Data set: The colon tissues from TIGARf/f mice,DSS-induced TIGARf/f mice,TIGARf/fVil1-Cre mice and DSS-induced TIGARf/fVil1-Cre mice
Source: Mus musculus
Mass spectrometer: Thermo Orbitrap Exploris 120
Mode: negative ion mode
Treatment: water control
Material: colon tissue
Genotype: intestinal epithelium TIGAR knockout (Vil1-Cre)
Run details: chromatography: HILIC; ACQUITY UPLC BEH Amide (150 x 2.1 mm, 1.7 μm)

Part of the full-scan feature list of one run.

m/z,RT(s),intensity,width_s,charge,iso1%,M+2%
149.0096,63,9.4e5,1,-,-,-
479.2832,63,5.1e5,1,1,31,-
680.1621,63,4.2e5,1,1,35,-
281.1429,63,3.0e5,2,-,-,-
166.0404,63,2.9e5,1,-,-,-
291.0910,63,2.8e5,2,-,-,-
124.0016,63,2.4e5,8,-,-,-
225.9267,63,2.3e5,8,-,-,-
299.0263,63,2.0e5,2,-,-,-
94.9807,63,1.9e5,8,-,-,-
219.9775,63,1.8e5,7,-,-,-
271.1552,63,1.7e5,2,-,-,-
196.9943,63,1.4e5,6,-,-,-
255.0099,63,1.3e5,1,-,-,-
697.1772,63,1.1e6,2,1,34,9
529.3049,63,1.0e6,2,1,25,-
317.1610,63,5.2e5,2,1,17,-
216.8803,63,4.0e5,2,-,-,-
172.9579,63,3.8e5,9,-,-,-
154.0146,63,3.2e5,2,-,-,-
323.1687,63,3.0e5,6,1,23,-
700.1517,63,2.9e5,2,1,40,-
459.2019,63,2.9e5,2,1,30,-
154.9474,63,2.8e5,8,-,-,-
276.9432,63,2.8e5,3,-,-,-
442.2910,63,2.4e5,3,-,-,-
669.4368,63,2.2e5,2,1,60,-
673.1331,63,1.9e5,1,-,-,-
439.3175,63,1.9e5,6,-,-,-
144.8664,63,1.8e5,3,-,-,-
499.3578,63,1.7e5,5,-,-,-
116.9725,63,1.6e5,7,-,-,-
136.0166,63,1.5e5,2,-,-,-
440.9486,63,1.4e5,5,-,-,-
146.8634,63,1.3e5,3,-,-,-
185.1547,63,4.3e5,3,-,-,-
435.1514,63,2.1e5,1,-,-,-
299.0062,63,2.1e5,6,-,-,-
296.9800,63,1.6e5,1,-,-,-
168.8362,63,1.5e5,5,-,-,-
210.9499,63,1.5e5,7,-,-,-
170.0281,63,1.4e5,1,-,-,-
601.3629,63,1.4e5,1,-,-,-
294.0052,63,1.4e5,1,-,-,-
240.1030,63,1.4e5,2,-,-,-
179.0237,63,1.9e5,3,-,-,-
428.1704,64,3.8e5,1,-,-,-
421.1409,64,2.1e5,1,-,-,-
489.2772,64,1.7e5,1,-,-,-
402.9996,64,1.4e5,6,-,-,-
283.1104,64,6.6e5,2,1,15,-
283.1374,64,3.1e5,3,-,-,-
333.1560,64,3.0e5,2,-,-,-
475.2609,64,2.7e5,2,-,-,-
373.1838,64,2.4e5,1,-,-,-
235.0828,64,1.8e5,1,-,-,-
559.2920,64,1.6e5,2,-,-,-
269.2122,64,1.4e5,4,-,-,-
230.0935,64,1.4e5,2,-,-,-
225.9945,64,1.4e5,6,-,-,-
144.0455,64,5.7e5,2,-,-,-
515.3373,64,4.1e5,2,1,33,-
385.2355,64,3.3e5,2,-,-,-
304.2364,64,2.7e5,2,-,-,-
168.0302,64,2.3e5,2,-,-,-
385.3106,64,1.8e5,1,-,-,-
433.3156,64,1.5e5,2,-,-,-
428.1845,65,7.9e5,1,1,30,7
448.1739,65,7.9e5,2,-,-,-
361.3110,65,5.3e5,2,1,28,-
421.1558,65,5.0e5,1,-,-,-
208.0727,65,3.3e5,1,-,-,-
231.9435,65,3.2e5,8,-,-,-
385.1781,65,1.6e5,1,-,-,-
153.0227,65,6.2e5,2,-,-,-
573.3315,65,5.1e5,1,1,33,-
446.2039,65,4.7e5,1,-,-,-
488.1196,65,3.3e5,2,-,-,-
485.0768,65,2.5e5,1,-,-,-
256.1167,65,2.1e5,2,-,-,-
291.2329,65,1.7e5,1,-,-,-
430.3534,65,1.7e5,2,-,-,-
447.3456,65,1.6e5,1,-,-,-
423.1519,65,1.5e5,1,-,-,-
417.1478,65,1.4e5,2,-,-,-
324.1066,65,9.2e5,1,1,15,-
363.3263,65,9.0e5,2,1,29,-
101.0608,65,4.6e5,2,-,-,-
351.3263,65,3.8e5,2,1,28,-
439.2830,65,3.7e5,2,1,33,-
328.7641,65,3.5e5,2,-,-,-
441.2993,65,3.5e5,2,-,-,-
330.7620,65,3.5e5,2,-,-,-
403.1345,65,2.6e5,1,-,-,-
335.1464,65,2.2e5,3,-,-,-
224.0275,65,1.9e5,2,-,-,-
481.0904,65,1.6e5,2,-,-,-
135.0452,65,9.5e5,2,1,9,-
297.1132,65,7.2e5,2,1,22,-
154.0636,65,6.6e5,2,-,-,-
